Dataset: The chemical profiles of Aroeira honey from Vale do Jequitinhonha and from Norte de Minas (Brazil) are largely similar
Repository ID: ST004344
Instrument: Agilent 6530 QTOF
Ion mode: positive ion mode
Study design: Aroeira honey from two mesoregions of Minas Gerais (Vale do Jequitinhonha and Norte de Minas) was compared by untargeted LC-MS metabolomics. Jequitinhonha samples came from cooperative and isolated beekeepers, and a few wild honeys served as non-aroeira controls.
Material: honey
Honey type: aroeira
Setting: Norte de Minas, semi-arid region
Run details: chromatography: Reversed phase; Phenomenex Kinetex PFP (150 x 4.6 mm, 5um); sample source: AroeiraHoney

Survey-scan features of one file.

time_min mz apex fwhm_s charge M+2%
1.17 128.951 2.4e4 3 - -
1.18 121.051 2.8e4 10 - -
1.37 391.285 4.7e3 55 - -
1.45 106.065 7.9e3 3 1 -
1.45 150.027 6.6e3 31 - -
1.70 106.065 5.0e3 4 - -
1.85 242.944 4.5e3 64 - -
1.87 136.931 5.2e3 61 - -
1.96 149.023 6.2e4 9 - -
1.96 922.010 2.3e4 62 1 -
1.96 301.141 2.1e4 12 1 3
1.96 106.065 7.1e3 5 - -
2.07 109.029 4.4e3 15 - -
2.08 102.943 4.6e3 4 - -
2.09 110.009 2.8e4 3 - -
2.09 182.902 1.7e4 3 - -
2.09 169.894 9.6e3 4 - -
2.09 182.961 9.0e3 3 1 30
2.09 120.954 7.1e3 4 - -
2.09 172.933 5.6e3 3 - -
2.09 111.010 5.2e3 3 - -
2.09 112.006 5.1e3 3 1 -
2.09 127.025 4.8e3 4 - -
2.10 172.873 4.4e3 4 - -
2.15 116.976 6.9e3 63 1 -
2.20 413.267 5.4e3 64 - -
2.24 264.845 7.3e3 3 - -
2.24 106.066 4.4e3 3 - -
2.24 122.924 2.8e4 3 1 15
2.24 112.896 1.7e4 4 - -
2.24 274.873 1.4e4 3 - -
2.24 290.847 1.2e4 2 - -
2.24 317.115 1.0e4 5 - -
2.24 114.893 8.5e3 4 - -
2.24 206.887 8.4e3 2 - -
2.27 429.241 1.2e4 7 1 10
2.28 959.967 1.2e4 7 1 14
2.29 380.095 2.1e4 3 1 -
2.29 364.122 8.8e3 3 1 -
2.30 342.140 7.0e4 3 1 3
2.30 324.129 2.1e4 3 1 -
2.30 306.119 1.3e4 4 1 -
2.30 318.130 1.1e4 8 1 -
2.30 148.097 5.7e3 3 1 -
2.30 110.071 5.5e3 5 1 -
2.30 130.086 5.2e3 3 - -
2.31 206.102 2.8e4 3 1 2
2.31 300.119 5.5e3 7 - -
2.31 188.092 5.5e3 5 - -
2.31 326.144 4.5e3 7 1 -
2.32 149.023 2.1e4 8 1 -
2.33 922.010 8.6e3 7 1 5
2.33 121.050 4.9e3 7 - -
2.33 116.976 4.6e3 7 - -
2.35 280.139 1.6e4 5 1 -
2.35 220.118 6.5e3 4 1 -
2.36 265.024 1.4e4 3 1 -
2.36 445.087 9.8e3 3 1 -
2.36 296.133 5.0e3 4 - -
2.36 169.008 4.7e3 3 - -
2.36 280.995 4.5e3 3 - -
2.37 385.092 1.4e4 4 1 7
2.37 219.018 1.4e4 3 - -
2.37 290.076 1.4e4 2 2 -
2.37 415.054 8.3e3 2 - -
2.37 451.031 7.0e3 3 - -
2.37 332.145 4.7e3 4 - -
2.38 266.160 1.4e5 3 1 2
2.38 435.057 1.0e4 3 1 35
2.38 154.134 8.9e3 3 - -
2.38 190.107 7.9e3 3 - -
2.38 252.107 5.3e3 5 1 -
2.38 279.039 5.1e3 3 - -
2.39 200.044 5.1e4 5 2 -
2.39 234.098 4.6e4 4 1 -
2.39 295.011 1.1e4 3 - -
2.39 270.967 9.1e3 5 - -
2.39 308.134 8.4e3 5 1 -
2.39 252.109 6.0e3 5 1 -
2.39 265.050 4.6e3 3 - -
2.40 130.050 4.0e4 3 1 -
2.40 158.996 2.5e4 5 1 -
2.40 174.969 1.9e4 3 1 10
2.40 143.019 1.3e4 4 1 -
2.40 114.092 9.1e3 3 - -
2.40 145.010 6.3e3 3 - -
2.40 157.007 6.0e3 3 - -
2.40 234.990 5.6e3 3 - -
2.40 114.948 5.4e3 3 - -
2.40 247.040 5.1e3 3 - -
2.40 219.047 5.0e3 3 - -
2.40 325.070 4.5e3 3 - -
2.40 250.092 1.0e4 3 - -
2.40 186.968 5.1e3 9 - -
2.41 203.053 2.5e5 4 1 -
2.41 362.097 1.5e5 3 2 -
2.41 281.071 3.7e4 8 2 -
2.41 533.155 3.5e4 3 2 -
2.41 370.090 2.4e4 3 - -
2.41 371.099 1.6e4 2 - -
2.41 354.108 1.5e4 3 2 -
2.41 541.148 8.1e3 3 2 -
2.41 614.182 7.1e3 2 2 -
2.41 709.197 5.7e3 2 - -
2.41 452.125 5.7e3 2 - -
2.41 277.001 5.2e3 7 - -
2.41 704.211 5.2e3 2 2 -
2.41 321.050 5.0e3 4 - -
2.41 289.062 4.6e3 3 - -
2.41 383.114 4.6e3 3 - -
2.42 201.007 6.2e3 7 - -
2.43 161.029 5.7e3 5 - -
2.43 170.034 5.2e3 5 2 -
2.44 191.039 2.9e4 8 2 -
2.45 182.034 8.3e3 8 2 -
2.46 104.107 3.4e5 3 1 1
2.46 509.148 1.8e5 6 1 5
2.46 363.070 3.2e4 4 1 -
2.46 525.123 1.7e4 6 1 -
2.46 329.084 8.9e3 5 - -
2.46 176.092 5.7e3 4 - -
2.46 605.175 4.8e3 4 - -
2.46 263.061 4.4e3 4 - -
2.47 347.095 2.8e5 5 1 3
2.47 504.192 1.8e4 7 1 -
2.47 325.113 1.4e4 10 - -
2.47 309.130 1.1e4 5 1 -
2.47 353.091 1.1e4 6 2 -
2.47 291.119 1.0e4 7 - -
2.47 110.976 8.1e3 10 - -
2.47 635.179 6.0e3 6 1 -
2.47 125.023 5.5e3 8 - -
2.48 473.127 2.9e4 4 1 5
2.48 181.050 1.3e4 6 - -
2.48 111.044 1.1e4 7 - -
2.48 229.070 9.3e3 6 1 -
2.48 165.055 8.2e3 6 - -
2.48 170.997 7.7e3 6 - -
2.48 468.171 6.1e3 4 - -
2.49 253.071 3.0e4 5 1 -
2.49 241.071 2.2e4 6 1 -
2.49 595.186 1.4e4 4 1 -
2.49 223.060 1.2e4 6 1 -
2.49 123.044 1.2e4 5 - -
2.49 235.060 1.0e4 5 1 -
2.49 151.039 9.6e3 6 1 -
2.49 199.060 9.5e3 7 - -
2.49 193.050 9.4e3 6 1 -
2.49 139.039 7.8e3 6 - -
2.49 211.060 7.4e3 6 1 -
2.49 135.044 6.7e3 6 - -
2.49 739.228 6.6e3 5 1 -
2.49 149.059 6.1e3 5 1 -
2.49 163.039 5.6e3 6 - -
2.49 137.059 4.6e3 7 - -
2.49 259.082 4.5e3 7 1 -
2.49 107.050 4.3e3 6 - -
2.50 127.039 1.4e5 8 1 -
2.50 433.134 6.7e4 4 1 -
2.50 145.050 5.3e4 9 1 8
2.50 109.029 5.3e4 8 1 -
2.50 271.081 3.5e4 6 - -
2.50 342.140 2.9e4 6 - -
2.50 289.092 2.8e4 6 1 -
2.50 415.123 2.5e4 4 1 6
2.50 577.176 1.7e4 4 1 9
2.50 451.144 1.3e4 5 - -
2.50 397.113 8.0e3 4 1 -
2.50 264.108 7.9e3 6 - -
2.50 163.060 7.9e3 10 - -
2.50 207.065 6.9e3 5 1 -
2.50 307.102 6.4e3 7 1 -
2.50 247.081 5.9e3 7 - -
2.50 225.078 5.7e3 6 - -
2.50 177.054 5.6e3 6 - -
2.50 189.055 4.6e3 5 - -
2.50 379.103 4.5e3 4 - -
2.50 757.239 4.3e3 4 - -
2.51 115.039 1.6e4 10 1 -
2.51 363.097 1.0e4 6 - -
2.51 204.086 6.4e3 4 1 -
2.51 169.049 5.8e3 7 - -
2.51 491.137 5.4e3 7 1 -
2.51 360.150 2.3e4 8 1 -
2.51 144.066 4.5e3 8 - -
2.53 671.201 4.8e4 8 1 9
2.53 707.221 1.4e4 3 1 -
2.53 248.113 8.2e3 9 - -
2.53 995.305 6.7e3 5 1 27
2.54 146.081 2.5e5 4 1 1
2.54 833.253 1.4e4 5 1 12
2.54 101.079 6.0e3 4 - -
2.55 128.071 2.5e4 4 1 -
2.55 162.113 1.7e4 3 1 -
2.56 381.080 1.1e5 8 1 10
2.56 689.211 3.2e4 15 - -
2.56 234.135 4.6e3 3 - -
2.56 851.263 8.7e3 7 1 -
2.56 216.123 6.2e3 4 - -
2.57 365.108 1.2e6 19 1 4
